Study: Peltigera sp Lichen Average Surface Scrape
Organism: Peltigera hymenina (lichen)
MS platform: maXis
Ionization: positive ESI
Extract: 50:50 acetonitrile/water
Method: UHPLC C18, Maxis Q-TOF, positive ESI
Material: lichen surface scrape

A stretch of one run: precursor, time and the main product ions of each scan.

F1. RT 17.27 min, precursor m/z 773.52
#  m/z (Th)  rel_int
1  185.04  5
2  219.21  4
3  226.95  7
4  243.09  4
5  331.23  4
6  495.29  27
7  498.89  5
8  519.28  16
9  520.30  5
10  648.87  4
11  673.57  4
12  713.93  4
13  771.49  5
14  773.51  100

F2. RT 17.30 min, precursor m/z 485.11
#  m/z (Th)  rel_int
1  121.10  2
2  191.12  2
3  225.06  2
4  355.36  2
5  359.28  2
6  416.25  2
7  441.30  2
8  482.25  3
9  482.31  5
10  482.80  4
11  483.30  3
12  485.11  100
13  485.25  3
14  485.36  2

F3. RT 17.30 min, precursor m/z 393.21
#  m/z (Th)  rel_int
1  84.34  7
2  125.13  7
3  139.15  9
4  149.02  7
5  188.13  7
6  198.93  8
7  246.71  9
8  254.09  7
9  313.18  6
10  357.12  8
11  391.20  7
12  393.14  8
13  393.21  100
14  393.28  7

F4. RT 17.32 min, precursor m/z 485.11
#  m/z (Th)  rel_int
1  164.09  2
2  225.07  1
3  227.13  2
4  337.13  1
5  346.34  2
6  363.94  2
7  394.87  1
8  441.30  2
9  482.24  2
10  482.29  1
11  482.45  2
12  482.81  1
13  485.11  100
14  485.30  3

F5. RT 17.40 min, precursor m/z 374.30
#  m/z (Th)  rel_int
1  124.28  4
2  142.69  7
3  157.02  5
4  166.99  4
5  225.17  4
6  226.95  6
7  279.21  4
8  290.05  4
9  305.15  8
10  306.17  4
11  372.18  6
12  372.56  5
13  373.94  4
14  374.30  100

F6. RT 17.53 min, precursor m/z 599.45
#  m/z (Th)  rel_int
1  117.09  3
2  173.07  3
3  180.14  3
4  183.13  3
5  352.32  3
6  395.25  3
7  437.39  10
8  461.11  3
9  461.15  4
10  463.33  3
11  484.15  3
12  582.50  3
13  599.08  3
14  599.45  100

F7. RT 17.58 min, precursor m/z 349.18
#  m/z (Th)  rel_int
1  68.87  3
2  153.18  3
3  175.03  3
4  177.23  3
5  198.58  3
6  202.49  3
7  214.72  3
8  267.21  4
9  277.32  3
10  285.61  3
11  329.37  3
12  335.29  16
13  343.61  4
14  349.18  100

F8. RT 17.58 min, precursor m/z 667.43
#  m/z (Th)  rel_int
1  193.88  7
2  251.05  8
3  251.85  7
4  439.22  8
5  482.81  7
6  599.45  100
7  600.45  40
8  601.46  8
9  621.43  26
10  622.44  8
11  663.45  9
12  665.40  8
13  665.44  7
14  665.49  12

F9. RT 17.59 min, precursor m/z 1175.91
#  m/z (Th)  rel_int
1  226.95  3
2  295.05  4
3  383.20  4
4  501.91  4
5  572.12  3
6  599.45  100
7  600.45  51
8  601.45  12
9  602.45  4
10  1172.87  3
11  1175.89  4

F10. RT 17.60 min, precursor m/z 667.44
#  m/z (Th)  rel_int
1  175.79  6
2  203.04  6
3  304.69  6
4  480.99  5
5  497.31  6
6  555.29  6
7  590.40  6
8  599.45  100
9  600.45  73
10  600.57  6
11  601.45  13
12  602.46  7
13  621.43  27
14  664.46  6

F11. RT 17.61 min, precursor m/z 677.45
#  m/z (Th)  rel_int
1  135.00  9
2  153.02  9
3  187.02  9
4  200.95  9
5  201.06  9
6  231.20  10
7  307.26  14
8  395.25  9
9  450.30  9
10  451.17  9
11  458.17  9
12  554.27  9
13  635.35  11
14  677.44  100

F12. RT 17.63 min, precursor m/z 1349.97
#  m/z (Th)  rel_int
1  150.97  6
2  226.95  7
3  392.28  6
4  523.94  6
5  566.31  6
6  599.45  22
7  600.44  14
8  770.55  8
9  770.88  7
10  771.85  6
11  773.52  100
12  774.52  41
13  775.52  27
14  789.50  7

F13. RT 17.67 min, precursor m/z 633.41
#  m/z (Th)  rel_int
1  158.96  7
2  226.64  9
3  226.96  18
4  262.18  9
5  267.03  7
6  308.19  10
7  309.09  9
8  362.92  21
9  392.32  9
10  430.91  17
11  517.52  8
12  599.37  8
13  617.51  10
14  633.42  100

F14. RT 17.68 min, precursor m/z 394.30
#  m/z (Th)  rel_int
1  130.80  20
2  143.09  18
3  149.02  18
4  159.01  18
5  222.82  19
6  265.45  24
7  325.26  18
8  335.28  20
9  371.36  27
10  373.83  20
11  377.32  23
12  380.96  18
13  394.21  100
14  394.29  75

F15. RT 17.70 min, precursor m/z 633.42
#  m/z (Th)  rel_int
1  169.57  9
2  173.07  11
3  226.95  18
4  287.15  8
5  293.11  8
6  362.92  15
7  427.87  8
8  430.91  11
9  498.84  8
10  612.03  9
11  631.11  21
12  633.11  17
13  633.31  8
14  633.41  100

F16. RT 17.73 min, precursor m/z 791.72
#  m/z (Th)  rel_int
1  133.00  9
2  184.08  10
3  226.96  21
4  307.15  8
5  352.36  8
6  359.18  11
7  422.92  9
8  450.94  8
9  461.44  8
10  750.01  13
11  754.72  8
12  789.51  8
13  791.48  12
14  791.73  100

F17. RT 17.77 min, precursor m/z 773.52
#  m/z (Th)  rel_int
1  101.02  6
2  158.96  7
3  184.08  6
4  185.04  9
5  186.14  6
6  261.23  6
7  311.25  9
8  484.11  7
9  495.29  32
10  497.28  9
11  512.40  6
12  519.29  16
13  631.90  6
14  773.51  100

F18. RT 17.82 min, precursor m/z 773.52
#  m/z (Th)  rel_int
1  91.05  6
2  226.95  15
3  244.08  6
4  357.16  5
5  362.93  13
6  377.28  6
7  430.91  7
8  495.29  11
9  518.82  6
10  519.30  13
11  584.26  6
12  657.99  6
13  700.21  6
14  773.52  100

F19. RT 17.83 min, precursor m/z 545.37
#  m/z (Th)  rel_int
1  144.44  9
2  226.77  10
3  239.16  10
4  257.03  10
5  407.12  9
6  412.30  12
7  413.13  10
8  499.36  15
9  507.39  12
10  543.37  9
11  543.38  9
12  545.10  9
13  545.36  100
14  545.45  16

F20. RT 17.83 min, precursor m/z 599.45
#  m/z (Th)  rel_int
1  65.70  8
2  149.13  8
3  156.09  9
4  158.96  8
5  190.93  7
6  226.95  13
7  290.59  7
8  345.14  8
9  435.38  11
10  443.84  8
11  498.40  9
12  550.76  7
13  597.43  100
14  599.44  66

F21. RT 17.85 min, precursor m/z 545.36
#  m/z (Th)  rel_int
1  85.28  10
2  161.57  9
3  197.19  10
4  224.91  11
5  269.13  10
6  291.89  8
7  330.88  9
8  341.21  10
9  479.17  9
10  499.36  10
11  503.36  9
12  511.31  9
13  543.07  9
14  545.36  100

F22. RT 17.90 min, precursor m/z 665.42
#  m/z (Th)  rel_int
1  107.82  4
2  221.14  4
3  333.26  4
4  361.24  3
5  435.37  5
6  484.33  4
7  597.44  100
8  598.44  45
9  599.44  17
10  619.41  9
11  619.82  3
12  620.43  5
13  641.47  3
14  663.48  6

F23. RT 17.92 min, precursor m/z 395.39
#  m/z (Th)  rel_int
1  75.38  6
2  75.67  6
3  111.08  6
4  157.06  6
5  161.13  5
6  197.57  6
7  266.18  6
8  267.20  6
9  359.36  8
10  361.37  6
11  377.38  15
12  393.21  100
13  395.21  6
14  395.39  12

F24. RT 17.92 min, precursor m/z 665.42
#  m/z (Th)  rel_int
1  105.00  6
2  112.39  6
3  203.05  6
4  217.11  6
5  291.49  7
6  435.40  8
7  597.43  100
8  598.44  24
9  599.45  13
10  619.40  9
11  619.43  13
12  627.95  7
13  645.62  8
14  662.47  7

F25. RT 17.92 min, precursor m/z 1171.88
#  m/z (Th)  rel_int
1  226.95  4
2  230.91  4
3  290.45  4
4  409.94  4
5  510.86  4
6  595.24  6
7  597.32  4
8  597.43  100
9  597.67  4
10  598.44  35
11  599.44  20
12  600.45  5
13  671.78  4
14  915.97  4

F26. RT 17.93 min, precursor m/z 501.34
#  m/z (Th)  rel_int
1  166.09  12
2  225.15  10
3  226.95  28
4  227.20  11
5  300.25  11
6  355.06  10
7  360.19  9
8  362.92  13
9  409.38  10
10  441.34  11
11  498.26  9
12  499.26  9
13  499.38  9
14  501.34  100

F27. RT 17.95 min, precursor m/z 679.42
#  m/z (Th)  rel_int
1  194.99  4
2  219.18  5
3  223.17  4
4  226.94  4
5  404.91  5
6  469.82  5
7  614.39  4
8  629.37  5
9  652.46  5
10  656.53  4
11  663.66  5
12  677.40  7
13  677.44  14
14  679.41  100

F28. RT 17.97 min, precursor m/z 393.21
#  m/z (Th)  rel_int
1  157.08  7
2  161.49  6
3  181.08  8
4  185.11  6
5  254.98  7
6  289.25  7
7  318.95  7
8  333.20  6
9  337.15  6
10  357.39  6
11  378.91  7
12  391.28  11
13  393.21  100
14  393.35  6

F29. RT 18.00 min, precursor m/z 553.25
#  m/z (Th)  rel_int
1  154.02  8
2  167.99  8
3  172.18  8
4  179.17  7
5  213.08  8
6  228.03  9
7  299.19  47
8  300.19  15
9  300.25  9
10  482.28  8
11  483.26  7
12  550.63  18
13  551.35  13
14  553.26  100

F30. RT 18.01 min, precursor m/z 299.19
#  m/z (Th)  rel_int
1  99.30  3
2  129.06  3
3  149.02  4
4  154.48  3
5  196.11  3
6  226.50  3
7  237.22  3
8  240.18  3
9  258.92  3
10  280.86  3
11  284.18  3
12  296.38  3
13  297.24  6
14  299.20  100

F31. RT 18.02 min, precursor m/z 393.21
#  m/z (Th)  rel_int
1  70.66  7
2  119.76  7
3  125.13  10
4  150.12  6
5  158.97  6
6  169.09  8
7  199.03  14
8  201.02  7
9  238.17  6
10  251.18  7
11  340.95  6
12  380.23  6
13  391.29  7
14  393.21  100

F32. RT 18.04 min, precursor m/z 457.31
#  m/z (Th)  rel_int
1  123.09  5
2  149.14  8
3  184.89  5
4  219.22  6
5  237.61  6
6  272.10  5
7  315.23  16
8  320.86  11
9  362.12  6
10  393.21  6
11  455.15  6
12  455.31  56
13  455.44  6
14  457.31  100

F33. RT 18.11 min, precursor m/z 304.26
#  m/z (Th)  rel_int
1  48.78  4
2  67.23  4
3  107.27  4
4  110.93  4
5  120.42  3
6  122.40  4
7  148.20  3
8  155.43  4
9  225.57  4
10  260.63  4
11  278.74  3
12  298.58  3
13  302.14  4
14  304.26  100

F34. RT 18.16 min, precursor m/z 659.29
#  m/z (Th)  rel_int
1  158.96  9
2  195.64  7
3  226.95  19
4  244.99  7
5  272.20  8
6  376.31  12
7  379.28  14
8  437.76  8
9  495.25  8
10  505.46  7
11  595.42  7
12  657.35  7
13  659.28  100
14  659.38  7

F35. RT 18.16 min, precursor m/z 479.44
#  m/z (Th)  rel_int
1  197.27  8
2  219.64  9
3  225.14  11
4  227.25  8
5  321.33  23
6  331.17  10
7  331.47  9
8  421.36  12
9  422.35  8
10  422.39  9
11  447.85  9
12  461.43  35
13  462.43  15
14  479.44  100

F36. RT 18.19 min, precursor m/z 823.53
#  m/z (Th)  rel_int
1  158.96  10
2  253.88  10
3  325.22  16
4  334.23  10
5  335.13  10
6  383.23  10
7  416.27  11
8  438.13  14
9  571.05  10
10  593.31  10
11  686.18  10
12  813.04  11
13  823.44  12
14  823.54  100

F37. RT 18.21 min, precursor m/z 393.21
#  m/z (Th)  rel_int
1  190.50  4
2  222.13  3
3  229.04  3
4  254.98  4
5  256.41  3
6  316.41  3
7  317.29  4
8  325.21  23
9  326.22  8
10  337.17  6
11  354.39  3
12  375.31  3
13  391.20  4
14  393.21  100

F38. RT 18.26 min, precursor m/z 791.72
#  m/z (Th)  rel_int
1  69.15  6
2  129.99  6
3  157.08  5
4  177.16  6
5  226.95  11
6  287.20  5
7  363.18  5
8  694.92  5
9  788.57  5
10  789.53  7
11  789.64  9
12  789.72  6
13  791.51  8
14  791.72  100

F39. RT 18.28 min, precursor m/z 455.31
#  m/z (Th)  rel_int
1  136.07  8
2  143.08  8
3  183.14  7
4  188.09  8
5  223.15  8
6  268.25  8
7  371.17  7
8  408.39  8
9  413.19  14
10  413.24  7
11  431.24  8
12  455.23  7
13  455.31  100
14  455.44  8

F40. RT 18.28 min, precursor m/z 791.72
#  m/z (Th)  rel_int
1  158.97  8
2  167.11  7
3  226.94  8
4  227.96  11
5  242.93  7
6  287.20  8
7  301.10  9
8  305.17  8
9  308.63  7
10  394.76  8
11  498.37  8
12  657.63  9
13  695.44  8
14  791.72  100

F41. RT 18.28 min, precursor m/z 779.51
#  m/z (Th)  rel_int
1  48.28  10
2  100.61  8
3  178.56  8
4  184.07  12
5  215.09  8
6  302.14  9
7  347.25  8
8  364.28  8
9  377.30  8
10  429.31  8
11  599.42  8
12  649.39  8
13  727.73  8
14  779.51  100

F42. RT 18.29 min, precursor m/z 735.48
#  m/z (Th)  rel_int
1  139.11  8
2  144.10  9
3  158.96  10
4  226.95  9
5  265.95  9
6  329.31  9
7  362.93  8
8  393.20  10
9  455.31  12
10  457.36  10
11  474.38  10
12  497.29  8
13  648.27  8
14  735.49  100

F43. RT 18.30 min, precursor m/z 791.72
#  m/z (Th)  rel_int
1  162.06  4
2  166.12  3
3  250.20  3
4  258.49  4
5  294.96  3
6  311.29  3
7  335.28  3
8  456.32  5
9  457.88  3
10  614.36  3
11  686.55  3
12  788.51  5
13  791.55  7
14  791.72  100

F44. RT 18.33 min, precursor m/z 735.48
#  m/z (Th)  rel_int
1  120.97  7
2  173.08  8
3  226.95  13
4  362.93  8
5  455.31  8
6  456.30  7
7  464.91  7
8  474.38  6
9  499.90  6
10  545.07  6
11  732.48  7
12  733.36  5
13  735.49  100
14  735.61  6

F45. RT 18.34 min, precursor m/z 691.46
#  m/z (Th)  rel_int
1  158.96  17
2  265.96  8
3  291.24  10
4  311.29  9
5  360.34  9
6  361.28  8
7  364.93  8
8  375.33  8
9  401.94  8
10  491.27  9
11  516.01  9
12  628.39  8
13  691.46  100
14  691.65  9

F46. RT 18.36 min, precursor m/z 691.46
#  m/z (Th)  rel_int
1  190.92  10
2  351.28  9
3  420.88  9
4  426.07  10
5  491.20  12
6  590.65  9
7  605.88  10
8  628.39  12
9  671.62  18
10  673.61  10
11  687.45  19
12  688.92  11
13  691.46  100
14  691.56  9

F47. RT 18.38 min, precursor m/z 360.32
#  m/z (Th)  rel_int
1  48.24  6
2  48.44  6
3  87.23  5
4  158.97  11
5  170.86  6
6  206.85  6
7  212.26  5
8  226.95  16
9  232.27  6
10  242.43  6
11  286.34  5
12  305.02  6
13  358.22  7
14  360.32  100

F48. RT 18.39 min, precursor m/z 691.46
#  m/z (Th)  rel_int
1  142.88  5
2  179.89  5
3  217.11  8
4  226.95  7
5  311.15  5
6  316.24  6
7  363.25  5
8  449.42  5
9  642.96  5
10  673.64  6
11  688.97  6
12  689.46  8
13  691.46  100
14  691.58  6

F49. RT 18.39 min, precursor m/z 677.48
#  m/z (Th)  rel_int
1  102.70  7
2  184.16  7
3  205.07  8
4  226.95  9
5  265.18  7
6  265.96  8
7  321.94  7
8  338.34  49
9  469.92  8
10  659.63  11
11  674.56  7
12  675.52  7
13  675.65  8
14  677.48  100

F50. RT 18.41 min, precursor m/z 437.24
#  m/z (Th)  rel_int
1  99.06  9
2  167.01  9
3  208.81  9
4  218.94  10
5  305.18  11
6  306.14  10
7  340.35  12
8  355.71  12
9  357.36  15
10  364.16  10
11  369.26  9
12  379.22  10
13  409.04  9
14  437.24  100

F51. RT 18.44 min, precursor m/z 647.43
#  m/z (Th)  rel_int
1  158.96  9
2  173.07  15
3  226.95  13
4  247.26  7
5  291.26  7
6  294.93  9
7  309.20  10
8  644.50  9
9  645.41  7
10  645.50  7
11  645.57  7
12  647.21  7
13  647.43  100
14  647.58  7

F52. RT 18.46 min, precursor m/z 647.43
#  m/z (Th)  rel_int
1  140.55  7
2  217.11  18
3  291.27  8
4  308.29  7
5  308.90  9
6  310.21  9
7  315.16  7
8  374.04  6
9  376.33  9
10  379.90  6
11  421.19  6
12  645.47  9
13  645.61  7
14  647.43  100

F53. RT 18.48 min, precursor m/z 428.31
#  m/z (Th)  rel_int
1  62.56  9
2  121.17  8
3  158.96  13
4  183.47  9
5  206.66  8
6  226.95  24
7  253.00  11
8  272.25  8
9  360.32  100
10  361.33  17
11  379.14  8
12  415.04  8
13  428.30  13
14  428.43  8

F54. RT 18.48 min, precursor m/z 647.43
#  m/z (Th)  rel_int
1  173.08  6
2  225.21  5
3  226.95  5
4  242.94  6
5  243.94  7
6  334.19  5
7  360.32  6
8  397.11  5
9  437.32  5
10  446.26  5
11  557.40  5
12  645.56  7
13  647.43  100
14  647.56  11

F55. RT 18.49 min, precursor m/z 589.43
#  m/z (Th)  rel_int
1  139.15  5
2  150.13  5
3  173.07  5
4  184.90  5
5  251.13  5
6  251.16  5
7  251.91  5
8  261.14  5
9  338.35  5
10  544.40  5
11  587.41  13
12  587.60  5
13  589.43  100
14  589.57  6

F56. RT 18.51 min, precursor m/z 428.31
#  m/z (Th)  rel_int
1  45.21  9
2  82.63  7
3  151.02  9
4  158.96  14
5  177.15  11
6  191.10  7
7  226.95  16
8  263.51  8
9  276.21  8
10  360.32  100
11  361.33  16
12  362.33  9
13  371.17  8
14  428.29  7

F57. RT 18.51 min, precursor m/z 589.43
#  m/z (Th)  rel_int
1  70.59  6
2  173.07  6
3  249.18  6
4  251.16  6
5  388.85  6
6  463.99  6
7  465.21  6
8  484.01  7
9  502.13  6
10  503.34  6
11  543.37  6
12  587.40  6
13  587.48  11
14  589.43  100

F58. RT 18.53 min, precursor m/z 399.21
#  m/z (Th)  rel_int
1  83.48  5
2  97.10  4
3  100.04  4
4  240.23  4
5  309.69  4
6  310.00  4
7  321.31  6
8  323.32  4
9  338.34  36
10  339.34  12
11  360.32  4
12  380.95  4
13  397.25  7
14  399.21  100

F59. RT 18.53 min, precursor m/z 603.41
#  m/z (Th)  rel_int
1  146.01  5
2  169.71  5
3  173.08  6
4  263.21  6
5  265.10  5
6  265.14  8
7  294.93  5
8  310.98  6
9  360.27  5
10  454.31  5
11  513.00  5
12  587.56  5
13  601.49  5
14  603.41  100

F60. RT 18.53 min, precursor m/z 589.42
#  m/z (Th)  rel_int
1  114.09  10
2  173.08  16
3  217.12  27
4  249.13  11
5  249.21  9
6  317.02  9
7  433.90  10
8  503.96  9
9  525.28  10
10  558.37  12
11  586.45  14
12  587.42  16
13  589.43  100
14  589.51  17

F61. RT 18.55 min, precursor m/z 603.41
#  m/z (Th)  rel_int
1  95.06  9
2  146.11  8
3  150.13  8
4  158.96  8
5  186.74  10
6  217.11  8
7  265.96  8
8  334.26  9
9  335.29  9
10  395.68  9
11  540.69  8
12  601.52  12
13  603.41  100
14  603.58  8

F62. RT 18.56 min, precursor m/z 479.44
#  m/z (Th)  rel_int
1  125.11  27
2  135.75  9
3  142.12  9
4  321.33  26
5  394.27  24
6  421.36  21
7  441.29  11
8  461.43  45
9  462.43  25
10  463.43  15
11  477.33  11
12  477.43  11
13  479.32  100
14  479.44  81

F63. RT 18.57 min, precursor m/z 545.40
#  m/z (Th)  rel_int
1  159.12  8
2  214.68  7
3  217.02  7
4  217.10  11
5  218.08  7
6  261.13  7
7  265.18  7
8  270.91  8
9  408.78  7
10  504.02  7
11  510.35  7
12  543.39  8
13  545.40  100
14  545.48  9

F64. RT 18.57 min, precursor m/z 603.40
#  m/z (Th)  rel_int
1  114.09  8
2  146.12  8
3  173.08  7
4  222.10  8
5  229.02  8
6  265.97  12
7  362.93  9
8  365.37  9
9  514.79  7
10  584.47  7
11  599.23  8
12  601.48  12
13  603.34  8
14  603.41  100

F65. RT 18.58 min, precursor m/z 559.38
#  m/z (Th)  rel_int
1  147.00  8
2  158.97  6
3  173.08  7
4  209.18  7
5  226.95  8
6  303.13  6
7  404.42  7
8  513.37  7
9  518.45  7
10  556.34  7
11  557.41  7
12  559.12  7
13  559.38  100
14  559.53  8

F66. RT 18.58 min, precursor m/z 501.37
#  m/z (Th)  rel_int
1  152.57  7
2  158.96  13
3  170.99  8
4  207.06  6
5  217.11  8
6  226.95  39
7  294.94  6
8  302.21  7
9  423.38  7
10  437.16  11
11  459.37  6
12  498.84  6
13  499.30  6
14  501.38  100

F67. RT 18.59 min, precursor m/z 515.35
#  m/z (Th)  rel_int
1  86.78  9
2  161.14  9
3  175.04  10
4  306.89  9
5  358.33  10
6  360.33  9
7  376.33  10
8  463.34  8
9  469.35  11
10  496.41  11
11  513.33  16
12  513.40  10
13  515.12  10
14  515.36  100

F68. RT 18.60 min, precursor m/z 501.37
#  m/z (Th)  rel_int
1  158.96  5
2  197.50  2
3  226.95  17
4  294.94  4
5  360.32  3
6  362.93  3
7  377.73  2
8  386.56  2
9  406.21  3
10  430.92  3
11  434.33  2
12  499.31  3
13  499.37  2
14  501.38  100

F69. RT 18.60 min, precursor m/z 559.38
#  m/z (Th)  rel_int
1  157.51  5
2  217.11  8
3  225.10  5
4  259.12  6
5  309.12  5
6  332.77  5
7  537.95  5
8  557.36  5
9  557.41  7
10  557.44  5
11  559.14  46
12  559.25  5
13  559.38  100
14  559.52  7

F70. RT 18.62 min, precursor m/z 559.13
#  m/z (Th)  rel_int
1  163.04  2
2  361.94  1
3  373.09  1
4  386.06  2
5  410.73  1
6  494.46  1
7  506.77  2
8  552.55  2
9  555.36  2
10  557.40  2
11  557.44  2
12  557.61  2
13  559.13  100
14  559.38  57

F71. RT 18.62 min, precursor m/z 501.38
#  m/z (Th)  rel_int
1  158.96  15
2  160.96  10
3  173.08  10
4  218.61  8
5  226.95  44
6  241.12  9
7  241.17  10
8  294.94  14
9  362.93  15
10  435.67  9
11  437.25  12
12  461.27  8
13  499.37  18
14  501.37  100

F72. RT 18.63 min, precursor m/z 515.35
#  m/z (Th)  rel_int
1  46.92  8
2  158.96  8
3  239.10  9
4  274.25  10
5  287.14  10
6  288.16  9
7  338.99  8
8  360.33  10
9  361.90  9
10  399.94  8
11  422.86  8
12  425.88  10
13  513.37  15
14  515.35  100

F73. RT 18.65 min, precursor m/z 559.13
#  m/z (Th)  rel_int
1  115.60  3
2  176.99  3
3  234.80  3
4  249.42  3
5  455.77  3
6  457.16  3
7  538.01  3
8  543.50  5
9  556.35  3
10  557.17  4
11  557.43  5
12  558.96  3
13  559.13  100
14  559.38  40

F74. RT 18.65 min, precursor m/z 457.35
#  m/z (Th)  rel_int
1  57.25  5
2  98.80  7
3  162.05  7
4  218.48  5
5  360.31  10
6  388.20  7
7  393.20  6
8  410.17  5
9  415.31  5
10  423.77  6
11  454.40  6
12  455.31  64
13  457.10  6
14  457.35  100

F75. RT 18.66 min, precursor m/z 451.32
#  m/z (Th)  rel_int
1  66.33  7
2  180.09  6
3  206.19  6
4  236.50  8
5  316.18  7
6  341.27  10
7  374.35  6
8  379.98  7
9  385.19  6
10  386.18  8
11  409.17  6
12  413.26  8
13  451.22  11
14  451.32  100

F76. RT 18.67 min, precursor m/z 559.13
#  m/z (Th)  rel_int
1  135.04  7
2  230.81  8
3  276.85  7
4  313.20  7
5  323.71  7
6  405.17  8
7  499.42  7
8  513.37  7
9  528.18  7
10  555.86  7
11  556.36  8
12  557.28  7
13  559.13  100
14  559.38  70

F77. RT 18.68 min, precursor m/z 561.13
#  m/z (Th)  rel_int
1  173.08  19
2  261.13  9
3  438.14  11
4  451.33  10
5  543.44  10
6  558.00  14
7  558.43  12
8  559.13  70
9  559.38  100
10  559.46  12
11  559.52  11
12  561.12  26
13  561.38  19
14  561.42  11

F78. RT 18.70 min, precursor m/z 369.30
#  m/z (Th)  rel_int
1  104.81  11
2  159.12  12
3  167.77  12
4  234.89  9
5  254.86  11
6  305.16  17
7  313.20  10
8  324.90  10
9  333.62  11
10  363.18  9
11  367.13  10
12  367.28  9
13  369.16  12
14  369.29  100

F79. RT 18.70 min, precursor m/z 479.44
#  m/z (Th)  rel_int
1  103.06  11
2  217.10  13
3  225.14  17
4  300.06  11
5  321.32  26
6  405.37  12
7  421.35  41
8  422.37  12
9  441.30  16
10  461.42  47
11  462.42  25
12  463.44  15
13  479.37  16
14  479.43  100

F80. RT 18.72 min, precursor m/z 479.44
#  m/z (Th)  rel_int
1  90.36  10
2  125.11  13
3  220.17  13
4  221.17  18
5  225.14  12
6  236.16  12
7  250.18  19
8  266.17  11
9  321.33  18
10  421.36  19
11  422.35  11
12  461.43  38
13  462.43  14
14  479.44  100

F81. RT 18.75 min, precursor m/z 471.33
#  m/z (Th)  rel_int
1  114.98  8
2  135.00  8
3  156.24  7
4  251.97  8
5  265.96  15
6  270.98  12
7  294.68  7
8  343.26  8
9  350.53  7
10  354.82  9
11  416.98  8
12  455.35  7
13  469.31  10
14  471.33  100

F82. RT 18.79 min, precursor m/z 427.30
#  m/z (Th)  rel_int
1  115.06  7
2  115.19  7
3  129.93  8
4  153.09  7
5  158.96  11
6  196.11  7
7  226.95  34
8  232.99  8
9  237.14  8
10  253.14  8
11  331.27  7
12  360.33  8
13  425.37  7
14  427.30  100

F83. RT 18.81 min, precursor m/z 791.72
#  m/z (Th)  rel_int
1  107.97  2
2  222.19  6
3  226.95  5
4  250.18  3
5  337.14  3
6  362.30  3
7  408.30  13
8  409.32  3
9  455.31  3
10  672.56  2
11  741.87  3
12  762.89  2
13  791.53  6
14  791.73  100

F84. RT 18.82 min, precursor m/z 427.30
#  m/z (Th)  rel_int
1  74.56  6
2  96.44  6
3  109.10  6
4  120.01  6
5  158.96  17
6  226.95  25
7  318.24  6
8  333.17  6
9  361.16  6
10  381.29  6
11  425.22  6
12  427.18  8
13  427.22  8
14  427.30  100

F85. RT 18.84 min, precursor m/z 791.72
#  m/z (Th)  rel_int
1  135.00  2
2  200.95  2
3  226.95  7
4  362.93  2
5  377.29  4
6  381.23  2
7  402.88  2
8  406.31  2
9  455.31  5
10  525.49  3
11  788.57  5
12  789.49  4
13  791.51  5
14  791.72  100

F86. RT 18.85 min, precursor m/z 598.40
#  m/z (Th)  rel_int
1  221.17  12
2  226.95  20
3  228.10  11
4  329.25  13
5  337.13  12
6  430.91  14
7  528.96  12
8  562.35  11
9  562.39  14
10  585.08  12
11  595.49  12
12  596.41  13
13  598.40  100
14  598.65  11

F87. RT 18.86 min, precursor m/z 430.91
#  m/z (Th)  rel_int
1  71.67  8
2  72.34  9
3  96.78  9
4  158.96  12
5  172.11  9
6  226.95  100
7  227.97  10
8  294.95  9
9  316.75  8
10  360.25  10
11  427.29  9
12  428.30  16
13  429.35  10
14  431.24  8

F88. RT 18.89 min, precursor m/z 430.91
#  m/z (Th)  rel_int
1  62.62  4
2  90.98  4
3  136.16  4
4  149.02  5
5  149.53  4
6  158.96  10
7  226.95  100
8  265.97  5
9  317.29  5
10  360.33  4
11  362.93  5
12  428.31  17
13  429.32  10
14  429.37  8

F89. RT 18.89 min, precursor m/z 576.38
#  m/z (Th)  rel_int
1  145.24  10
2  173.08  10
3  177.11  11
4  226.95  16
5  272.20  11
6  362.93  15
7  371.25  11
8  417.02  10
9  537.35  11
10  558.38  11
11  573.91  14
12  574.46  16
13  576.22  11
14  576.39  100

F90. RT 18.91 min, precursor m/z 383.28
#  m/z (Th)  rel_int
1  117.12  9
2  124.95  10
3  143.08  9
4  158.99  8
5  217.10  7
6  227.80  8
7  231.09  7
8  243.28  7
9  321.23  9
10  325.16  7
11  368.19  7
12  381.29  7
13  383.28  100
14  383.33  7

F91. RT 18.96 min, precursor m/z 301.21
#  m/z (Th)  rel_int
1  52.51  5
2  107.96  6
3  133.09  7
4  166.36  5
5  184.89  9
6  191.88  5
7  231.10  6
8  263.37  6
9  282.01  5
10  283.18  9
11  299.31  5
12  300.86  5
13  301.14  30
14  301.21  100
